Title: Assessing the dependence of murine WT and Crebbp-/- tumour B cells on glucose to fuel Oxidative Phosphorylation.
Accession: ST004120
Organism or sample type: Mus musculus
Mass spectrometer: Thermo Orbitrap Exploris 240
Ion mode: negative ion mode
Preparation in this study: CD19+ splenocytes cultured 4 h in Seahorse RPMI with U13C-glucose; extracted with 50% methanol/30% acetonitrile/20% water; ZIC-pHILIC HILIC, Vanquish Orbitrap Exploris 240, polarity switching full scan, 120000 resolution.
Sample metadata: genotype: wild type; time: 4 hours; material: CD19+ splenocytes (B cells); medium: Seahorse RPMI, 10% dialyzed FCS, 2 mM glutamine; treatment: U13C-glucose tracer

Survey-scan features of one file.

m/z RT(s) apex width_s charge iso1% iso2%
470.116 504 1.1e5 7 1 19 -
681.204 504 1.1e5 8 - - -
625.136 504 9.0e4 8 1 29 -
393.074 504 6.7e4 8 - - -
659.222 504 5.7e4 7 - - -
245.063 504 4.9e4 10 - - -
836.224 504 4.6e4 7 - - -
737.272 504 3.7e4 10 - - -
619.118 504 3.7e4 6 - - -
603.153 504 3.5e4 5 - - -
114.020 505 2.3e5 15 - - -
448.134 505 1.3e5 7 1 19 -
313.004 505 3.6e4 48 - - -
115.004 506 5.1e5 17 1 8 -
231.955 506 2.0e5 7 - - -
265.068 506 1.0e5 8 - - -
143.976 506 7.5e4 7 - - -
420.075 506 6.2e4 7 - - -
647.140 506 5.9e4 7 - - -
514.112 506 4.0e4 6 - - -
156.030 506 3.9e4 14 - - -
313.981 506 3.8e4 9 - - -
204.051 506 3.5e4 11 - - -
442.069 507 4.4e5 7 1 19 10
498.137 507 3.5e5 9 1 21 10
436.052 507 2.3e5 7 1 21 -
520.119 507 2.0e5 12 1 24 -
554.206 507 1.5e5 11 1 29 -
458.034 507 1.2e5 8 1 22 -
289.026 507 6.6e4 7 - - -
458.043 507 5.3e4 7 - - -
483.078 507 3.8e4 12 - - -
325.006 507 3.6e4 10 - - -
407.008 507 3.4e4 7 - - -
126.020 507 3.3e4 85 - - -
591.072 507 3.3e4 6 - - -
490.983 507 3.3e4 6 - - -
613.052 507 3.2e4 6 - - -
73.030 508 4.8e5 47 - - -
309.032 508 3.2e5 11 1 13 -
303.024 508 1.9e5 9 - - -
303.015 508 1.5e5 11 - - -
464.051 508 1.1e5 8 - - -
236.004 508 1.0e5 8 - - -
132.034 508 9.7e4 7 - - -
290.060 508 9.1e4 7 - - -
653.158 508 8.2e4 8 - - -
251.989 508 7.3e4 13 - - -
675.140 508 6.9e4 8 - - -
709.226 508 6.4e4 8 1 40 -
461.096 508 5.8e4 10 - - -
669.121 508 5.6e4 8 - - -
169.986 508 5.5e4 15 - - -
498.125 508 5.5e4 9 - - -
597.089 508 5.5e4 6 - - -
514.102 508 4.8e4 11 - - -
132.009 508 3.7e4 8 - - -
88.988 508 3.6e4 11 - - -
464.039 508 3.6e4 7 - - -
391.023 508 3.6e4 7 - - -
619.071 508 3.3e4 7 - - -
151.040 508 3.2e4 23 - - -
324.997 509 1.0e5 10 - - -
309.019 509 7.4e4 10 - - -
480.016 509 5.5e4 8 - - -
409.969 509 4.6e4 11 - - -
525.069 509 4.4e4 12 - - -
463.077 509 3.9e4 13 - - -
193.026 509 3.9e4 28 - - -
383.973 510 1.9e5 15 1 13 -
187.988 510 1.8e5 15 - - -
331.014 510 1.1e5 12 - - -
154.012 511 4.1e5 15 1 8 -
321.074 511 6.1e4 9 - - -
172.010 511 5.8e4 17 - - -
491.918 511 3.7e4 11 - - -
365.100 512 2.7e5 11 1 13 -
194.005 512 2.4e5 12 - - -
227.980 512 7.6e4 13 - - -
542.101 512 4.1e4 5 - - -
293.952 512 3.7e4 11 - - -
395.930 512 3.3e4 8 - - -
305.995 512 2.9e5 14 - - -
173.009 512 4.0e4 8 - - -
209.979 512 3.4e4 13 - - -
334.126 513 1.8e5 10 1 13 -
343.056 513 9.1e4 10 - - -
259.976 513 8.2e4 11 - - -
576.188 513 6.0e4 12 - - -
162.960 513 5.8e4 5 - - -
163.015 513 4.3e4 127 - - -
166.051 515 3.5e4 23 - - -
258.921 516 8.9e4 29 - - -
80.917 516 3.9e4 100 - - -
197.958 516 3.3e4 33 - - -
198.954 517 1.1e5 33 - - -
411.089 517 7.7e4 32 - - -
412.074 517 3.7e4 26 - - -
210.932 518 6.7e4 26 - - -
328.925 518 6.5e4 29 - - -
470.009 518 4.8e4 17 - - -
208.935 519 1.4e5 27 - - -
171.006 519 5.9e4 8 - - -
288.058 519 4.1e4 20 - - -
154.947 520 6.9e5 8 - - -
313.931 520 1.0e5 25 - - -
355.098 520 9.0e4 27 - - -
124.007 520 3.2e4 31 - - -
76.970 521 4.5e5 140 - - -
96.977 521 1.7e5 91 - - -
235.954 521 1.3e5 29 - - -
276.932 521 1.2e5 29 - - -
558.064 521 9.0e4 8 - - -
74.994 521 5.8e4 41 - - -
266.038 521 4.9e4 28 - - -
487.100 521 3.9e4 7 - - -
232.925 522 7.1e5 24 - - -
173.958 522 3.8e5 25 - - -
563.081 522 7.3e4 8 - - -
229.083 522 6.6e4 9 - - -
358.880 522 4.8e4 26 - - -
147.030 523 4.3e5 22 - - -
95.980 523 2.4e5 95 - - -
122.025 523 1.3e5 10 - - -
292.891 523 1.2e5 23 - - -
298.914 523 6.7e4 27 - - -
286.912 523 5.2e4 24 - - -
377.983 523 4.7e4 23 - - -
134.973 523 4.0e4 25 - - -
421.168 523 3.5e4 29 - - -
310.902 524 1.7e5 23 - - -
234.921 524 8.7e4 23 - - -
192.911 525 3.1e5 4 - - -
273.883 525 2.8e5 4 - - -
350.860 525 2.5e5 5 - - -
117.929 525 2.4e5 5 - - -
196.903 525 1.3e5 8 - - -
114.934 525 1.0e5 8 - - -
196.904 525 9.5e4 6 - - -
274.881 525 8.8e4 6 - - -
370.869 525 8.3e4 6 - - -
366.035 525 6.1e4 26 - - -
262.907 525 4.4e4 23 - - -
311.902 525 3.7e4 22 - - -
167.053 525 3.4e4 9 - - -
323.029 526 1.8e5 9 1 13 -
233.924 526 1.2e5 23 - - -
250.037 526 1.2e5 29 - - -
272.019 526 1.1e5 27 - - -
290.029 526 8.9e4 27 - - -
155.947 526 8.1e4 23 - - -
292.016 526 4.1e4 24 - - -
312.011 527 1.2e5 24 - - -
122.968 527 1.0e5 27 - - -
328.045 527 9.2e4 10 - - -
162.960 527 8.7e4 25 - - -
174.962 527 6.1e4 23 - - -
353.149 527 3.6e4 19 - - -
320.895 527 3.5e4 25 - - -
253.050 527 3.4e4 8 - - -
156.943 527 9.1e4 28 - - -
181.014 527 4.8e4 58 - - -
174.955 528 2.4e5 26 - - -
377.142 528 1.5e5 29 - - -
100.986 528 1.2e5 94 - - -
293.891 528 3.3e4 20 - - -
184.968 528 3.3e4 26 - - -
169.098 529 4.1e5 32 1 10 -
206.047 529 3.6e5 29 1 8 -
343.063 529 1.8e5 27 - - -
406.902 529 8.1e4 26 - - -
634.077 529 7.5e4 7 - - -
228.932 529 7.0e4 23 - - -
312.972 529 4.6e4 36 - - -
180.958 529 4.1e4 26 - - -
147.030 530 6.6e5 10 1 6 -
612.095 530 3.7e5 8 1 18 15
606.074 530 3.4e5 8 1 20 12
611.091 530 1.5e5 8 - - -
617.111 530 1.4e5 8 - - -
336.898 530 1.2e5 27 - - -
222.915 530 8.9e4 26 - - -
260.999 530 6.8e4 10 - - -
628.056 530 6.5e4 9 - - -
609.084 530 5.8e4 8 1 62 -
633.073 530 4.0e4 8 - - -
450.104 530 3.7e4 7 - - -
204.913 530 3.4e4 26 - - -
286.014 530 3.3e4 23 - - -
239.017 531 3.6e5 9 1 15 9
188.939 531 6.0e4 26 - - -
307.166 531 3.3e4 36 - - -
220.936 532 4.4e4 28 - - -
165.058 533 1.0e5 11 - - -
580.258 533 8.6e4 36 - - -
268.071 533 5.0e4 28 - - -
250.948 533 4.0e4 31 - - -
140.978 533 3.8e4 28 - - -
302.533 533 3.4e4 7 - - -
261.016 534 5.1e4 8 - - -
